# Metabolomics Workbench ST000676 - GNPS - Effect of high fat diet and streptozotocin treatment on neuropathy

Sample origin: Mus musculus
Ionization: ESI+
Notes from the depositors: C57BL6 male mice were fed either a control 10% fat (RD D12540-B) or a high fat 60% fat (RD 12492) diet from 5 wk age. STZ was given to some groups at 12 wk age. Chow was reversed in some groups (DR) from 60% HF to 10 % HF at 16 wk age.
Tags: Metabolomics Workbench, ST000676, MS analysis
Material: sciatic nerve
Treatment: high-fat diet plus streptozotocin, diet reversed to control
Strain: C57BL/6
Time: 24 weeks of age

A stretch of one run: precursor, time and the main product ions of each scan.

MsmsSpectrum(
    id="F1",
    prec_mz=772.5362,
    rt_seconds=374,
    mzs=np.array([772.533, 754.526, 631.505, 587.537, 508.282, 434.267, 388.260, 385.273, 339.289, 336.288]),
    intensities=np.array([100, 2, 11, 3, 3, 2, 14, 28, 32, 6])
)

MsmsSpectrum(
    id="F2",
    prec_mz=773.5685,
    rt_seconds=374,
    mzs=np.array([755.525, 632.504, 588.539, 389.262, 388.260, 386.276, 385.272, 340.292, 339.289, 336.288]),
    intensities=np.array([14, 65, 14, 40, 48, 100, 77, 76, 87, 12])
)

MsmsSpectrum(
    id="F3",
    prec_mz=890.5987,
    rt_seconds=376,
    mzs=np.array([890.592, 873.578, 832.582, 810.674, 807.579, 792.655, 790.647, 705.577, 630.601, 613.554]),
    intensities=np.array([100, 7, 17, 9, 5, 29, 9, 95, 5, 18])
)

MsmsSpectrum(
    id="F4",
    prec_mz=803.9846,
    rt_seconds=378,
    mzs=np.array([785.610, 784.577, 783.570, 782.562, 745.486, 745.449, 621.481, 618.551, 604.529, 184.073]),
    intensities=np.array([10, 8, 27, 10, 35, 8, 32, 70, 13, 100])
)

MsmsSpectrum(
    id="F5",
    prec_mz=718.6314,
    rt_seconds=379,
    mzs=np.array([716.300, 700.577, 577.514, 185.075, 184.072, 125.000]),
    intensities=np.array([6, 10, 23, 32, 100, 4])
)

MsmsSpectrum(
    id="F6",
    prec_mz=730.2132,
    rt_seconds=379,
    mzs=np.array([712.574, 711.585, 708.568, 603.533, 550.514, 532.513, 310.306, 308.294, 185.075, 184.073]),
    intensities=np.array([18, 11, 3, 3, 6, 4, 13, 24, 6, 100])
)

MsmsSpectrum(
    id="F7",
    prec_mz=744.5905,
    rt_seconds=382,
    mzs=np.array([727.601, 726.594, 709.590, 629.545, 603.536, 582.545, 564.535, 546.528, 339.290, 184.073]),
    intensities=np.array([6, 5, 10, 5, 49, 100, 61, 7, 4, 25])
)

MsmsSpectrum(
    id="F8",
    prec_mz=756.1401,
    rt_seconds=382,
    mzs=np.array([754.535, 738.588, 732.542, 697.452, 696.462, 576.551, 573.487, 571.484, 185.074, 184.073]),
    intensities=np.array([5, 7, 7, 5, 16, 9, 6, 11, 5, 100])
)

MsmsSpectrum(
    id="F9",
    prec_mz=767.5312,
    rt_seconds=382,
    mzs=np.array([626.519, 625.511, 624.503, 184.074]),
    intensities=np.array([100, 16, 9, 6])
)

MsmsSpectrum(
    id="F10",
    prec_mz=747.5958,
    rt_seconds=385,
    mzs=np.array([730.555, 606.540, 604.538, 603.533, 340.292, 339.291, 308.293, 185.076, 184.073]),
    intensities=np.array([13, 7, 100, 8, 5, 6, 4, 6, 80])
)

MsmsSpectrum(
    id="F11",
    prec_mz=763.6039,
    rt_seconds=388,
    mzs=np.array([763.598, 720.466, 622.531, 622.493, 578.523, 577.511, 186.077, 185.076, 184.073]),
    intensities=np.array([100, 1, 1, 2, 6, 1, 1, 3, 13])
)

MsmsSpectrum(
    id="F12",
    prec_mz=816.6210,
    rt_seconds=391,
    mzs=np.array([758.568, 675.533, 631.564, 389.305, 184.073]),
    intensities=np.array([62, 50, 100, 2, 8])
)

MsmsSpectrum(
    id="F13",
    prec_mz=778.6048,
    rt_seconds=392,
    mzs=np.array([760.599, 720.552, 637.516, 616.563, 605.545, 598.555, 593.532, 580.541, 262.251, 184.073]),
    intensities=np.array([59, 39, 100, 5, 10, 27, 4, 9, 12, 50])
)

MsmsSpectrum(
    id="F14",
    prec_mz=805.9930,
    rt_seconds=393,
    mzs=np.array([747.571, 746.567, 623.501, 606.554, 605.553, 185.077, 184.073]),
    intensities=np.array([100, 5, 3, 16, 2, 3, 53])
)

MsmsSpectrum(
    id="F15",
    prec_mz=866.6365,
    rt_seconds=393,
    mzs=np.array([808.582, 725.546, 681.580, 184.072]),
    intensities=np.array([67, 5, 100, 6])
)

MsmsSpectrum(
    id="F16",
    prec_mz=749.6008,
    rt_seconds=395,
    mzs=np.array([731.520, 608.510, 509.281, 386.277, 385.273, 365.264, 364.261, 186.078, 185.076, 184.073]),
    intensities=np.array([6, 45, 9, 100, 79, 36, 46, 5, 7, 17])
)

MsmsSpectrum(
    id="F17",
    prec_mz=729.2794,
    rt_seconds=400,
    mzs=np.array([711.591, 710.593, 567.545, 549.540, 548.541, 531.526, 530.526, 265.271, 264.269, 184.071]),
    intensities=np.array([100, 25, 11, 34, 19, 9, 10, 12, 28, 7])
)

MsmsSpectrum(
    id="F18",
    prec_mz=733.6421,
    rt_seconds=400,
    mzs=np.array([731.269, 715.603, 186.077, 185.076, 184.073, 125.000]),
    intensities=np.array([6, 9, 20, 45, 100, 3])
)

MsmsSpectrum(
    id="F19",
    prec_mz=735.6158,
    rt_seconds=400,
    mzs=np.array([733.224, 185.076, 184.073, 124.999]),
    intensities=np.array([9, 33, 100, 4])
)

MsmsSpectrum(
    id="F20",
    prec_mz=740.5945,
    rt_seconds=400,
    mzs=np.array([722.581, 681.483, 599.505, 578.558, 560.539, 557.487, 542.529, 535.510, 313.273, 262.253]),
    intensities=np.array([100, 38, 68, 6, 30, 7, 8, 9, 6, 18])
)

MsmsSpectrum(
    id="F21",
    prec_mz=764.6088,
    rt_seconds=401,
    mzs=np.array([764.601, 762.171, 721.471, 706.530, 705.489, 623.501, 579.528, 186.076, 185.076, 184.072]),
    intensities=np.array([100, 1, 1, 2, 1, 24, 5, 2, 2, 12])
)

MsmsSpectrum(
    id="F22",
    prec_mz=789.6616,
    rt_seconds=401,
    mzs=np.array([772.607, 731.601, 605.544, 604.533, 603.530, 184.072]),
    intensities=np.array([2, 69, 4, 100, 10, 20])
)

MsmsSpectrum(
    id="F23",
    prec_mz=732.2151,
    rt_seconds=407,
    mzs=np.array([714.634, 714.591, 713.601, 591.521, 590.535, 551.547, 549.546, 185.076, 184.073, 125.000]),
    intensities=np.array([5, 5, 17, 9, 8, 5, 4, 4, 100, 4])
)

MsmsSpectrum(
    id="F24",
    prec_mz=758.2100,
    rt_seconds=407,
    mzs=np.array([756.236, 740.616, 696.506, 339.286, 185.077, 184.073, 124.999]),
    intensities=np.array([4, 3, 2, 5, 5, 100, 3])
)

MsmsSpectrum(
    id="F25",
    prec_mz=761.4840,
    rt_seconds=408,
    mzs=np.array([759.161, 578.521, 497.341, 496.339, 185.075, 184.960, 184.856, 184.072, 125.000, 86.097]),
    intensities=np.array([20, 3, 5, 4, 35, 6, 5, 100, 10, 4])
)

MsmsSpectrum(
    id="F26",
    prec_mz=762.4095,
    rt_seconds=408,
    mzs=np.array([760.157, 186.077, 185.075, 184.072, 125.000, 86.097]),
    intensities=np.array([10, 23, 47, 100, 6, 3])
)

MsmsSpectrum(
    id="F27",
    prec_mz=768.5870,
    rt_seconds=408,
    mzs=np.array([768.581, 760.581, 627.534, 184.072]),
    intensities=np.array([100, 14, 41, 15])
)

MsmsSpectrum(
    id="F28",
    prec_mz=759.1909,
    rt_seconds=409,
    mzs=np.array([757.528, 756.577, 741.609, 735.563, 734.574, 733.605, 727.551, 185.076, 184.073, 125.000]),
    intensities=np.array([4, 4, 2, 4, 4, 2, 2, 9, 100, 2])
)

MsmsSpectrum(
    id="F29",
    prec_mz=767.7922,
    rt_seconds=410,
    mzs=np.array([708.535, 627.528, 626.521, 625.508, 624.499, 578.530, 340.290, 339.293, 185.076, 184.074]),
    intensities=np.array([3, 35, 100, 6, 4, 4, 4, 5, 3, 17])
)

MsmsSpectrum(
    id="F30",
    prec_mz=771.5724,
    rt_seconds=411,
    mzs=np.array([760.584, 753.607, 723.492, 630.544, 599.500, 591.553, 590.548, 573.542, 262.254, 184.072]),
    intensities=np.array([80, 100, 11, 20, 6, 36, 7, 27, 8, 40])
)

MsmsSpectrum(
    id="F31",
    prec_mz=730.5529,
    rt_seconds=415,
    mzs=np.array([730.559, 712.603, 589.526, 568.565, 550.552, 390.266, 342.296, 341.294, 340.292, 339.289]),
    intensities=np.array([100, 9, 10, 29, 21, 4, 5, 7, 7, 5])
)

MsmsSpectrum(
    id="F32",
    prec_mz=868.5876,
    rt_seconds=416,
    mzs=np.array([810.597, 727.563, 683.595, 184.073]),
    intensities=np.array([49, 5, 100, 5])
)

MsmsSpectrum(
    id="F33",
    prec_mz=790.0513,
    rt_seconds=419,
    mzs=np.array([787.092, 772.628, 610.575, 605.550, 604.540, 592.566, 186.077, 185.075, 184.073, 125.000]),
    intensities=np.array([3, 21, 23, 100, 9, 13, 23, 34, 91, 3])
)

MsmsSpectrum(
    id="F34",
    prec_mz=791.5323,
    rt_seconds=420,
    mzs=np.array([774.637, 650.520, 606.554, 605.550, 184.074]),
    intensities=np.array([2, 2, 100, 12, 4])
)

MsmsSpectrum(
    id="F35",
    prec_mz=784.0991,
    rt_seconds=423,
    mzs=np.array([766.615, 765.612, 724.492, 724.469, 604.567, 600.498, 586.563, 262.259, 185.078, 184.073]),
    intensities=np.array([46, 5, 6, 7, 21, 14, 25, 6, 6, 100])
)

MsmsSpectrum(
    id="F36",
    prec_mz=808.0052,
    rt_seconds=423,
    mzs=np.array([790.632, 789.643, 749.502, 645.602, 627.590, 626.589, 609.577, 263.254, 262.253, 184.074]),
    intensities=np.array([4, 100, 5, 5, 41, 5, 9, 9, 15, 10])
)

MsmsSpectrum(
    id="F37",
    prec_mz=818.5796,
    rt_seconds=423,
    mzs=np.array([760.586, 677.551, 633.582, 184.074]),
    intensities=np.array([56, 22, 100, 9])
)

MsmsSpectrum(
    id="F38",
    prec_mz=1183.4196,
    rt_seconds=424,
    mzs=np.array([1177.706, 1173.250, 1123.725, 1120.690, 1120.358, 1087.334, 1050.194, 993.647, 937.103, 289.151]),
    intensities=np.array([21, 42, 21, 49, 100, 23, 24, 23, 24, 22])
)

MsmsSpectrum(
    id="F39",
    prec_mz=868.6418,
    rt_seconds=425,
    mzs=np.array([810.598, 683.595, 184.073]),
    intensities=np.array([100, 73, 9])
)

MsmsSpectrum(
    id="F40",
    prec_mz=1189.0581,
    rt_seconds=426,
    mzs=np.array([1189.057, 1183.717, 1183.383, 1177.707, 1173.259, 1120.688, 1120.359, 1087.339, 1050.196, 937.106]),
    intensities=np.array([12, 36, 100, 9, 10, 9, 34, 8, 7, 6])
)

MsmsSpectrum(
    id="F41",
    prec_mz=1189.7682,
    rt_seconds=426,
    mzs=np.array([1184.386, 1184.052, 1183.723, 1178.374, 1140.031, 1121.361, 1121.026, 1120.697, 1088.004, 289.150]),
    intensities=np.array([17, 100, 8, 13, 6, 7, 36, 6, 8, 5])
)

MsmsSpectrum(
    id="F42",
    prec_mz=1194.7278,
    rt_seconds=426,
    mzs=np.array([1189.053, 1183.718, 1183.379, 1173.262, 1120.687, 1120.354, 1087.336, 1050.189, 993.647, 937.105]),
    intensities=np.array([14, 34, 100, 11, 11, 33, 9, 8, 7, 10])
)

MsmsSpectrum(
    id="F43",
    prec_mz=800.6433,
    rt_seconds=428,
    mzs=np.array([800.635, 782.670, 782.643, 740.486, 638.605, 620.594, 603.535, 602.578, 339.290, 184.072]),
    intensities=np.array([100, 3, 12, 5, 20, 12, 5, 4, 6, 6])
)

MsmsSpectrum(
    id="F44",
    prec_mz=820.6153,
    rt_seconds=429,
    mzs=np.array([820.611, 762.587, 761.593, 679.567, 635.589, 634.584, 633.578, 339.292, 185.076, 184.073]),
    intensities=np.array([100, 9, 2, 30, 11, 2, 2, 1, 1, 11])
)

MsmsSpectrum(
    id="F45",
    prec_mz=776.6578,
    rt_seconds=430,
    mzs=np.array([635.539, 597.536, 579.524, 578.522, 392.292, 385.274, 340.293, 314.277, 185.076, 184.073]),
    intensities=np.array([39, 13, 33, 13, 61, 100, 12, 11, 24, 59])
)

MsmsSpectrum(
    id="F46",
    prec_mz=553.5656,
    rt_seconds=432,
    mzs=np.array([535.527, 517.517, 505.518, 283.282, 282.279, 265.272, 264.268, 253.272, 252.268]),
    intensities=np.array([100, 15, 4, 6, 7, 47, 45, 4, 5])
)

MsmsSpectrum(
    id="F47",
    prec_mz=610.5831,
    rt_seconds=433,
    mzs=np.array([610.575, 592.564, 575.495, 574.552, 562.555, 282.278, 264.268, 252.269, 59.063]),
    intensities=np.array([51, 100, 6, 33, 10, 6, 44, 9, 3])
)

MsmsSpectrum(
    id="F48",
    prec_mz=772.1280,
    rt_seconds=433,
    mzs=np.array([754.617, 630.552, 610.580, 592.565, 576.571, 574.554, 562.554, 264.269, 184.073]),
    intensities=np.array([100, 2, 5, 40, 4, 33, 7, 14, 11])
)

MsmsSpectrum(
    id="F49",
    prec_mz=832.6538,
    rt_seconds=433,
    mzs=np.array([832.658, 814.661, 774.600, 184.074]),
    intensities=np.array([42, 4, 100, 12])
)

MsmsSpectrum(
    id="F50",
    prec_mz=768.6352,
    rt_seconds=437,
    mzs=np.array([750.617, 709.513, 627.529, 606.581, 588.573, 570.559, 563.537, 341.304, 262.252, 184.072]),
    intensities=np.array([95, 36, 100, 5, 31, 9, 8, 7, 17, 7])
)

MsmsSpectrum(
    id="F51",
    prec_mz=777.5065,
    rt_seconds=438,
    mzs=np.array([759.549, 636.542, 635.539, 509.284, 508.282, 393.295, 392.292, 386.276, 385.273, 184.072]),
    intensities=np.array([7, 52, 5, 8, 5, 44, 54, 100, 85, 5])
)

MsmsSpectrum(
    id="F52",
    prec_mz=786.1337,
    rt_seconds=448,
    mzs=np.array([768.634, 767.647, 606.582, 588.571, 264.268, 185.076, 184.073, 125.001]),
    intensities=np.array([29, 6, 10, 8, 3, 3, 100, 3])
)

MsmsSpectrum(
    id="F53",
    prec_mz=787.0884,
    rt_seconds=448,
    mzs=np.array([769.640, 768.635, 607.587, 606.581, 589.576, 588.569, 264.268, 185.077, 184.074, 125.000]),
    intensities=np.array([17, 43, 5, 16, 4, 14, 8, 7, 100, 2])
)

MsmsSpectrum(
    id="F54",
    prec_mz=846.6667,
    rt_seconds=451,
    mzs=np.array([788.615, 705.579, 661.612, 184.073]),
    intensities=np.array([100, 2, 83, 10])
)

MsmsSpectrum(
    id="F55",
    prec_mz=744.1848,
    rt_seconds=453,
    mzs=np.array([603.535, 602.556, 405.298, 404.297, 391.286, 354.307, 353.304, 340.291, 339.288, 184.073]),
    intensities=np.array([100, 23, 12, 12, 8, 8, 10, 23, 21, 28])
)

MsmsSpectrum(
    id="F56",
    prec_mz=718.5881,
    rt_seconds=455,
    mzs=np.array([603.534, 577.536, 380.285, 379.281, 378.276, 341.296, 340.292, 339.288, 326.276, 184.072]),
    intensities=np.array([12, 100, 13, 21, 15, 28, 47, 24, 10, 10])
)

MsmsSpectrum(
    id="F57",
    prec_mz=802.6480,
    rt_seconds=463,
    mzs=np.array([802.640, 784.656, 640.622, 623.560, 622.606, 605.551, 604.594, 341.306, 339.289, 184.073]),
    intensities=np.array([100, 61, 12, 10, 20, 25, 14, 11, 11, 11])
)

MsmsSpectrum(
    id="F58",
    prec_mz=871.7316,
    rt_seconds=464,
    mzs=np.array([871.719, 813.684, 808.665, 788.620, 686.619, 184.072]),
    intensities=np.array([41, 100, 4, 6, 23, 13])
)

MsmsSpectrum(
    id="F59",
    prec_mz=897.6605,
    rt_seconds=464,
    mzs=np.array([897.648, 839.701, 839.662, 839.629, 810.681, 712.631, 711.612, 648.628, 630.613, 184.070]),
    intensities=np.array([100, 11, 14, 39, 12, 74, 6, 8, 5, 6])
)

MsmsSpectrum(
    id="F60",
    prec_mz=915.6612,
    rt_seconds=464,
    mzs=np.array([915.667, 833.644, 814.687, 814.644, 810.703, 788.612, 761.464, 219.172, 184.073, 116.145]),
    intensities=np.array([100, 2, 3, 6, 5, 2, 4, 4, 7, 2])
)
